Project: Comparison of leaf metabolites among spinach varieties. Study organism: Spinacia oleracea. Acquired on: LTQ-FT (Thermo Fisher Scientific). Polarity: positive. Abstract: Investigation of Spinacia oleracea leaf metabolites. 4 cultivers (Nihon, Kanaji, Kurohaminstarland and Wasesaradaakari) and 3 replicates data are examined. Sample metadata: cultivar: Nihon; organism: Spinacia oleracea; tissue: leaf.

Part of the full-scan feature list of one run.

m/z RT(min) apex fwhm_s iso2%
260.543 27.06 4.5e4 15 -
266.232 27.09 4.5e4 10 -
974.495 27.21 1.3e5 8 -
957.469 27.21 1.1e5 8 -
663.373 27.21 8.4e4 8 -
795.416 27.21 6.4e4 8 -
518.725 27.21 4.4e4 7 -
1235.567 27.35 1.4e5 8 21
1252.594 27.35 1.2e5 8 -
376.038 27.48 2.3e5 15 -
943.490 27.48 1.7e5 9 -
781.436 27.48 5.8e4 13 -
649.394 27.48 5.6e4 11 -
1120.553 27.57 1.2e5 6 -
1103.526 27.57 7.7e4 9 -
679.368 27.57 5.5e4 11 -
266.232 27.63 4.7e4 42 -
1092.558 27.67 1.2e5 9 -
1075.531 27.67 5.5e4 9 -
377.041 27.70 4.5e4 32 -
1002.454 27.85 1.4e5 12 -
505.097 27.88 6.0e5 9 -
823.375 27.88 3.8e5 12 13
985.427 27.88 1.0e5 12 -
823.336 27.88 5.0e4 12 -
823.360 27.88 4.9e4 17 -
1039.198 27.91 7.8e4 12 -
378.035 27.93 2.1e5 23 -
380.032 27.93 6.6e4 37 -
535.108 27.98 2.2e6 10 3
1069.209 27.98 4.0e5 10 16
267.554 27.98 4.8e4 8 -
593.113 28.07 5.5e4 8 -
809.395 28.10 1.2e5 21 -
971.448 28.17 1.7e5 21 15
988.474 28.17 1.6e5 21 17
376.038 28.22 2.9e5 70 -
540.946 28.29 4.6e4 18 -
1409.618 28.51 6.4e4 9 -
724.287 28.51 5.3e4 9 -
1307.587 28.63 2.8e5 10 29
1324.614 28.63 9.8e4 12 33
693.785 28.63 5.0e4 12 -
266.232 28.68 4.7e4 26 -
376.038 28.72 3.0e5 21 -
378.035 28.72 2.5e5 43 -
380.032 28.72 7.0e4 71 17
1076.562 28.76 1.1e5 8 -
897.484 28.76 6.1e4 8 -
1059.536 28.76 5.4e4 8 -
1192.572 28.91 4.6e4 9 -
266.232 29.27 4.5e4 13 -
669.144 29.35 1.6e5 11 -
809.395 29.46 7.6e4 15 -
988.474 29.46 5.2e4 15 -
663.302 29.58 6.5e4 11 -
699.155 29.64 6.3e5 12 8
944.520 29.82 7.1e4 9 -
439.357 29.82 5.6e4 9 -
380.032 29.85 6.4e4 27 -
1277.576 29.92 5.9e4 9 -
378.035 30.27 2.1e5 120 -
683.159 30.31 6.2e4 8 -
699.155 30.31 4.4e4 11 -
793.399 30.53 8.5e4 22 -
439.357 30.53 6.3e4 22 -
973.482 30.53 5.4e4 31 -
713.170 30.66 2.8e5 11 9
972.479 30.66 1.1e5 29 -
645.291 30.89 2.8e5 11 -
683.160 30.99 9.0e4 11 -
266.232 31.11 4.5e4 11 -
469.353 31.14 4.9e4 72 -
731.291 31.24 1.8e5 10 -
377.041 31.27 4.5e4 25 -
266.232 31.44 5.3e4 85 -
380.032 31.69 6.2e4 105 -
376.038 31.86 2.8e5 12 78
667.128 31.90 7.1e4 10 -
540.946 32.17 6.0e4 89 -
380.032 32.23 6.9e4 40 -
697.139 32.26 3.9e5 11 8
235.180 32.39 2.0e5 302 -
215.164 32.42 1.1e5 8 -
316.284 32.74 1.6e5 7 -
711.154 33.35 1.1e5 10 -
378.035 33.51 2.2e5 81 -
681.144 33.75 1.5e5 10 -
378.035 34.11 2.3e5 73 -
377.041 34.11 4.5e4 36 -
376.038 34.49 2.8e5 218 -
380.032 34.49 7.1e4 260 -
377.041 34.89 4.6e4 30 61
378.035 34.92 2.1e5 38 3
469.353 35.26 6.0e4 100 -
1118.720 35.26 5.2e4 88 23
378.035 35.56 2.1e5 12 -
1092.315 35.85 8.7e4 16 -
1092.064 35.85 8.4e4 16 -
378.035 35.88 2.1e5 36 -
